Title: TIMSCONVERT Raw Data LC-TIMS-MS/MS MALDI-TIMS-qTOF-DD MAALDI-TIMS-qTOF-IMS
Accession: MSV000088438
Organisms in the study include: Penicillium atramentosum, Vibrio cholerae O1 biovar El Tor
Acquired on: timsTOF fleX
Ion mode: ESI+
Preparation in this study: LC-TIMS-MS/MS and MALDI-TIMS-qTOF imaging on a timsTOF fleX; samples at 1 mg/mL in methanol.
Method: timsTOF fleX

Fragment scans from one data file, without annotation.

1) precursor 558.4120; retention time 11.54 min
          mz    Abundance
=========================
    107.0264            6
    107.0281           19
    109.0236            2
    133.0870            3
    151.0549            4
    329.3063            3
    329.3091            2
    345.1703            3
    345.1733            4
    541.3892            6
    541.3928            5
    558.4127           32
    558.4164          100
    558.4201           39

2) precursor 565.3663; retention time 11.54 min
          mz    Abundance
=========================
    563.3677           56
    563.3715           98
    565.3687          100
    565.3724           43

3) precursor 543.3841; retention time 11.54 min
          mz    Abundance
=========================
    107.0330           41
    133.0907           45
    137.1335           56
    151.0568           59
    197.0736           41
    205.1589           41
    232.2142           55
    285.2782           44
    285.2809           70
    337.1728           40
    355.2812           42
    355.2902          100
    481.3619           40
    543.3876           68

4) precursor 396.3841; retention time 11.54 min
          mz    Abundance
=========================
     95.0853            8
    102.0934            8
    111.1176            7
    114.0553            9
    117.1065            7
    123.1210            6
    158.1536            8
    158.1556           16
    158.1576           23
    357.1542            6
    378.3376            6
    396.3816           35
    396.3847           77
    396.3879          100

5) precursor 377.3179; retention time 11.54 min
          mz    Abundance
=========================
     95.0869           40
    117.0689           43
    121.0276           30
    121.1023           36
    142.0794           33
    142.0813           28
    149.0244          100
    149.0263           50
    150.0350           36
    159.1189           42
    167.0351           31
    307.2630           31
    377.3178           47
    377.3209           75

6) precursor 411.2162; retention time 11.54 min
          mz    Abundance
=========================
    105.0703            7
    119.0848            4
    134.0916            6
    142.9397           10
    142.9586            6
    227.0871            4
    272.2609            6
    317.3300            6
    349.3490            4
    367.3440            9
    395.3723            5
    411.2136           27
    411.2168          100
    411.2200           67

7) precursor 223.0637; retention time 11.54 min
          mz    Abundance
=========================
    115.0006            9
    116.0129           11
    119.0003           30
    119.0383           10
    133.0159           21
    133.0196           11
    151.0258           15
    151.0277           12
    191.0049           26
    207.0328           23
    207.0350          100
    207.0373           41
    207.0396           19
    208.0367           24

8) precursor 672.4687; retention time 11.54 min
          mz    Abundance
=========================
     97.1007           44
    111.0826           47
    125.0998           37
    157.0902           41
    481.2787           39
    522.3334           53
    525.3389           39
    568.3937           37
    598.3262           48
    640.4529           38
    653.4759           44
    672.4608           61
    672.4690          100
    672.4731           65

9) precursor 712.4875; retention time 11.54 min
          mz    Abundance
=========================
    101.0963          100
    101.0979           43
    101.0994           38
    102.0694           46
    103.0761           41
    103.0777           61
    117.0928           51
    117.0945           67
    145.1245           61
    145.1264           66
    205.1453           39
    386.9495           39
    396.2558           41
    445.3124           38

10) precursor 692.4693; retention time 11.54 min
          mz    Abundance
=========================
    101.0581           46
    103.0761           82
    103.0777           56
    133.0870           77
    145.1226           47
    145.1264           51
    233.1784           71
    259.1735           54
    331.7310           59
    336.2275           50
    436.2947           47
    689.6244           56
    690.1516          100
    692.4700           59

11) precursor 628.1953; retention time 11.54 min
          mz    Abundance
=========================
    223.0663           24
    223.0686           23
    297.0831           27
    355.0728           28
    371.1001           35
    371.1031          100
    371.1062           78
    372.1023           28
    372.1054           17
    373.0967           17
    373.1028           20
    445.1223           31
    445.1257           22
    446.1231           15

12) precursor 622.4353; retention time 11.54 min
          mz    Abundance
=========================
    101.0613          100
    131.0729           40
    143.1098           67
    235.1541           42
    317.2034           33
    322.2045           34
    334.9624           36
    383.9370           33
    429.2826           34
    444.5424           35
    535.3064           34
    617.7505           34
    618.0844           60
    620.9045           61

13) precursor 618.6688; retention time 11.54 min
          mz    Abundance
=========================
    101.0979          100
    134.0934           61
    189.1530           41
    208.1393           52
    330.7072           40
    349.7153           41
    368.2168           39
    375.9991           44
    444.3192           43
    475.3274           38
    494.0121           42
    505.5784           40
    574.3846           38
    615.3922           49

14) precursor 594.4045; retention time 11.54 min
          mz    Abundance
=========================
    113.0583           45
    113.0617          100
    133.0888           27
    177.1147           30
    199.1265           25
    504.3071           32
    506.2893           25
    588.3950           28
    588.3988           40
    589.0660           28
    590.3823           26
    590.7163           41
    594.4015           45
    594.4054           67

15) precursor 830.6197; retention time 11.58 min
          mz    Abundance
=========================
    103.0761           17
    133.0870           25
    133.0907           18
    171.1386           16
    171.1613           17
    177.1147           19
    311.2787           21
    629.7522           16
    637.3613           18
    739.4278           18
    830.6159           47
    830.6205           34
    830.6251          100
    830.6296           26

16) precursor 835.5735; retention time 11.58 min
          mz    Abundance
=========================
    117.0928           25
    205.1476           16
    217.0186           18
    229.1468           15
    441.1902           15
    467.2143           28
    523.8947           23
    730.4698           17
    760.3808           14
    819.4952           12
    833.5378           17
    833.5607           14
    835.5693          100
    835.5785           56

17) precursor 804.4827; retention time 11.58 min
          mz    Abundance
=========================
    130.1609          100
    130.1627           51
    133.0907           50
    173.0832           83
    175.0994           75
    551.3252           52
    598.2953           50
    802.4666           56
    802.4755           99
    802.4844           84
    804.4778           75
    804.4822           66
    804.4867           68
    804.4912           57

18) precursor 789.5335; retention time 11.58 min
          mz    Abundance
=========================
    134.0916            5
    134.0934            8
    311.2926            8
    606.3349            6
    672.6001            5
    787.5890           11
    787.5934            7
    787.5978           11
    787.6067            7
    789.5237           25
    789.5282           38
    789.5327           39
    789.5370          100
    789.5415           90

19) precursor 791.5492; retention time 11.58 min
          mz    Abundance
=========================
    111.0826            8
    135.0926           10
    176.1025            9
    221.0928           10
    478.3399            7
    563.3640            4
    589.3498            6
    632.3365            8
    670.4175            6
    789.3639            7
    789.5282           33
    789.5370          100
    791.5453           88
    791.5543           87

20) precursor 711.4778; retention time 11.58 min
          mz    Abundance
=========================
    241.0869           30
    434.1815           51
    434.1848           29
    490.2401           28
    490.2470           45
    518.3141           26
    620.3730           52
    620.3770          100
    620.3848           81
    620.3887           76
    620.3966           39
    621.3810           54
    621.3889           58
    711.4821           38

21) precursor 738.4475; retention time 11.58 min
          mz    Abundance
=========================
    111.1176           39
    135.0816           47
    369.1999           40
    592.2152           42
    736.4186           72
    736.4229           47
    736.4315           86
    736.4358           65
    736.4401           64
    736.4443           60
    736.4958           45
    736.5387           52
    738.4484           55
    738.4570          100

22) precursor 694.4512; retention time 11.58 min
          mz    Abundance
=========================
    260.1284           25
    490.2435           27
    490.2470           39
    490.2505           24
    491.2482           40
    518.3141           25
    564.3171           49
    565.3198           27
    565.3236           26
    620.3730           24
    620.3770           37
    620.3809          100
    620.3887           51
    621.3810           29

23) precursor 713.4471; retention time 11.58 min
          mz    Abundance
=========================
    505.2764           24
    505.2835           30
    537.3045           51
    537.3082           32
    537.3118           41
    537.3155           24
    611.3845           74
    612.3852           30
    625.3423           23
    639.3737           49
    639.3776          100
    640.3810           34
    640.3850           35
    653.4274           35

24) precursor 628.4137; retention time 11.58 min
          mz    Abundance
=========================
    215.1115           49
    345.1645           52
    373.2249           46
    379.2172           56
    419.2445           49
    425.2159           47
    437.2525          100
    453.2844           96
    453.2878           54
    527.3583           63
    553.3344           84
    554.3460           52
    555.3510           65
    555.3547           53

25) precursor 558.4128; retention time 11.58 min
          mz    Abundance
=========================
    107.0264           16
    107.0281           12
    107.0297            3
    109.0253            4
    133.0888            4
    151.0549            4
    151.0568            4
    285.2809            6
    285.2835            4
    541.3855            5
    542.3898            3
    558.4127           31
    558.4164          100
    558.4201           34

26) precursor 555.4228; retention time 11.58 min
          mz    Abundance
=========================
    147.0804           57
    161.1005           51
    173.0998           52
    189.0921           71
    217.1257           50
    235.1032           69
    267.1200           56
    320.1202           62
    347.1873          100
    425.2387           69
    449.2561           75
    481.2787           85
    503.4062           52
    523.3378           52

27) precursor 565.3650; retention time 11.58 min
          mz    Abundance
=========================
    137.1353            4
    299.1130            4
    455.8888            3
    501.0900            6
    531.4087            4
    563.3715           68
    565.3687          100

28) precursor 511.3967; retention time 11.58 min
          mz    Abundance
=========================
    121.1041            4
    266.1601            5
    281.1429            6
    309.1662            4
    309.1717            5
    337.1960            5
    337.1989            6
    337.2018            6
    337.2047            8
    337.2076            4
    338.2037            4
    409.2228            4
    511.3974           95
    511.4010          100

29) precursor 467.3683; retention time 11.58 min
          mz    Abundance
=========================
     97.0633            2
    110.0673            2
    127.1496            2
    133.0651            2
    161.0965            2
    161.0985            5
    281.1005            2
    281.1031            2
    281.1084            3
    337.2454            2
    451.3586            2
    467.3680           13
    467.3714           21
    467.3748          100

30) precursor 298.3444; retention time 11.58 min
          mz    Abundance
=========================
    107.0689            5
    186.2260            9
    254.2868            8
    256.2637            9
    256.2713            7
    257.2715           13
    298.3482          100
